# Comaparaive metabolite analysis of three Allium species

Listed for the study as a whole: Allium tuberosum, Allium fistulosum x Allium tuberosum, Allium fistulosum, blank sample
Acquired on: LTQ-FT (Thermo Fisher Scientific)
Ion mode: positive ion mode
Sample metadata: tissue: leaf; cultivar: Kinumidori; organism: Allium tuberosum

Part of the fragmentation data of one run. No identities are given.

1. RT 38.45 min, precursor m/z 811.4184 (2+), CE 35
m/z	I
665.810	7
666.560	7
680.098	45
681.059	11
722.627	13
736.623	100
737.517	13
788.140	17
792.847	5
793.599	7
801.818	8
1164.518	16
1165.588	11
1221.612	7

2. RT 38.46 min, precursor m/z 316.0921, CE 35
m/z	I
260.846	92
264.900	20
270.912	23
271.910	15
272.823	100
279.105	20
283.056	24
287.201	19
288.165	22
289.041	28
294.140	14
297.036	22
297.770	21
308.066	24

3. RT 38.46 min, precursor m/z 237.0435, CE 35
m/z	I
86.097	100
87.092	57
166.072	10

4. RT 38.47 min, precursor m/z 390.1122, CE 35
m/z	I
165.206	15
266.299	7
267.024	7
291.338	6
308.071	100
319.339	8
344.247	8
349.114	15
358.664	28
368.961	7
371.328	15
372.298	41
374.799	26
380.735	21

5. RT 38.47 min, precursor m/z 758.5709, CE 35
m/z	I
395.077	9
427.114	10
428.981	25
441.961	15
443.285	25
444.133	49
496.436	11
502.143	10
516.023	52
517.129	51
518.108	100
646.028	14
722.152	11
739.986	34

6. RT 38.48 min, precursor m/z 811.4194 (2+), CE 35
m/z	I
666.068	13
680.141	50
681.059	9
722.619	12
736.562	100
737.496	19
787.846	10
788.598	11
794.059	5
801.774	7
1065.476	9
1164.526	17
1165.547	11
1221.566	7

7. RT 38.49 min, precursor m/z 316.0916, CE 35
m/z	I
158.931	26
190.114	14
255.231	13
260.962	100
264.799	17
269.144	19
270.911	38
273.021	48
278.877	16
288.302	56
290.849	26
306.261	11
308.203	37
309.217	36

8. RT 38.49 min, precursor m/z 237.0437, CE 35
m/z	I
86.106	100
87.100	60
166.077	13

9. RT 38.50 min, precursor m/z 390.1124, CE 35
m/z	I
164.185	12
258.245	15
307.309	19
308.071	100
321.856	12
333.082	11
344.028	17
348.375	19
358.826	22
367.384	21
371.052	28
372.181	34
378.029	15
381.265	25

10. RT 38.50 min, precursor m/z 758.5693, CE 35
m/z	I
249.113	7
427.089	16
429.061	17
442.073	26
443.113	21
443.999	35
478.508	11
496.342	20
502.339	22
516.029	46
517.126	31
517.968	100
735.265	9
739.937	51

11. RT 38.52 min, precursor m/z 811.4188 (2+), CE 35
m/z	I
666.099	9
680.073	51
681.016	11
722.714	13
736.606	100
737.465	22
788.138	20
788.991	7
793.494	9
801.717	7
1065.483	9
1164.531	19
1165.555	10
1221.558	6

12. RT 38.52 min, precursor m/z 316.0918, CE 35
m/z	I
187.036	21
218.214	21
260.307	20
261.004	100
272.995	52
280.155	20
283.256	18
287.036	19
288.016	25
291.201	21
297.264	30
298.126	33
307.088	20
308.115	18

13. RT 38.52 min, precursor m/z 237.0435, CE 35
m/z	I
86.116	100
87.117	58
166.105	11

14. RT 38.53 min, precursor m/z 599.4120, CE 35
m/z	I
221.157	16
233.132	4
235.168	3
281.286	6
299.306	4
377.269	4
391.131	4
415.239	5
441.192	6
489.312	5
493.517	4
507.319	100
563.459	6
581.447	27

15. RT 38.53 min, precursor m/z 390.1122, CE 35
m/z	I
164.135	50
295.165	19
308.004	100
316.065	18
333.945	27
344.300	16
348.933	46
358.859	100
368.013	24
372.359	35
374.822	36
375.961	39
380.389	15
381.434	17

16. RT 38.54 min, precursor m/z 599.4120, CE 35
m/z	I
203.098	4
209.069	5
221.165	15
233.236	4
281.301	7
364.297	5
373.248	4
377.327	5
415.295	4
441.273	7
489.412	4
507.433	100
563.475	5
581.345	27

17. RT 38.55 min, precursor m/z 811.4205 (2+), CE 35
m/z	I
666.122	14
679.780	26
680.437	24
681.084	8
723.095	10
736.595	100
737.560	22
788.108	19
793.557	10
801.794	8
1065.475	9
1164.503	17
1165.553	11
1221.567	7

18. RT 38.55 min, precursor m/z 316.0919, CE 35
m/z	I
198.999	17
219.120	16
261.127	100
271.954	17
273.091	59
274.317	27
275.103	19
286.880	20
288.141	25
292.978	15
297.230	83
298.147	34
301.156	41
306.992	24

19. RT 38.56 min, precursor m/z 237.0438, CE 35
m/z	I
86.105	100
87.114	62
166.155	14
167.099	2

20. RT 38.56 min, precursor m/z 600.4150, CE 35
m/z	I
207.135	5
209.116	6
221.237	12
233.225	6
281.292	7
365.381	5
377.278	9
441.353	6
493.378	5
507.301	100
508.403	37
563.464	9
581.368	45
582.361	18

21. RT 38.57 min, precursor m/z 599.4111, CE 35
m/z	I
209.238	4
221.204	17
233.092	4
259.057	4
281.209	6
299.210	4
391.337	4
415.338	5
441.383	7
489.301	6
493.361	4
507.355	100
563.423	6
581.387	28

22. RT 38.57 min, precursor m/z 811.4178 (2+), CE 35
m/z	I
665.796	6
666.526	9
680.098	45
681.002	9
722.610	11
736.592	100
737.505	19
788.135	14
793.543	8
801.790	8
1065.513	7
1164.534	17
1165.579	10
1221.570	6

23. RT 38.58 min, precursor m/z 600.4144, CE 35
m/z	I
207.117	5
209.148	6
221.146	17
281.260	5
364.357	5
377.381	7
391.368	5
415.314	5
441.239	8
507.344	100
508.392	29
563.456	9
581.372	47
582.476	17

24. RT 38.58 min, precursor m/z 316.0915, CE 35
m/z	I
213.135	26
261.062	81
262.782	42
268.305	33
271.838	25
273.190	100
274.256	22
274.932	32
280.059	39
288.113	29
295.983	34
298.122	55
302.322	30
313.169	18

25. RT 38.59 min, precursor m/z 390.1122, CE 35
m/z	I
165.204	17
307.984	100
309.194	13
313.388	12
322.154	12
336.923	14
344.349	13
358.706	82
363.849	18
368.039	25
371.168	21
372.341	38
375.033	14
380.924	29

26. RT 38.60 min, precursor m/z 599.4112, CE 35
m/z	I
209.216	3
221.243	12
281.296	7
299.099	4
364.392	3
377.341	5
391.237	3
415.249	3
441.490	4
489.488	4
493.388	4
507.308	100
563.457	6
581.511	27

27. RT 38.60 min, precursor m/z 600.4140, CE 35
m/z	I
209.206	5
221.162	14
233.154	5
281.215	5
299.211	5
364.186	7
377.288	5
391.312	4
441.324	8
507.353	100
508.341	26
563.372	7
581.383	40
582.482	16

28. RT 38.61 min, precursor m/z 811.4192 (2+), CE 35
m/z	I
666.067	17
679.871	39
680.523	35
722.675	18
727.642	9
736.315	74
737.091	100
787.888	13
788.609	15
793.275	10
801.715	13
1065.561	11
1164.574	24
1165.525	17

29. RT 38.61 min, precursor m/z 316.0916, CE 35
m/z	I
110.089	18
185.147	24
260.977	100
273.116	54
275.007	18
279.018	19
284.316	54
293.151	29
296.078	18
298.305	17
300.284	15
301.192	21
302.271	40
306.705	25

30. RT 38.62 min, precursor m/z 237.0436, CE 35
m/z	I
151.082	11
166.134	100
167.098	7
177.145	6
180.134	2
192.913	3
219.233	2
221.122	4
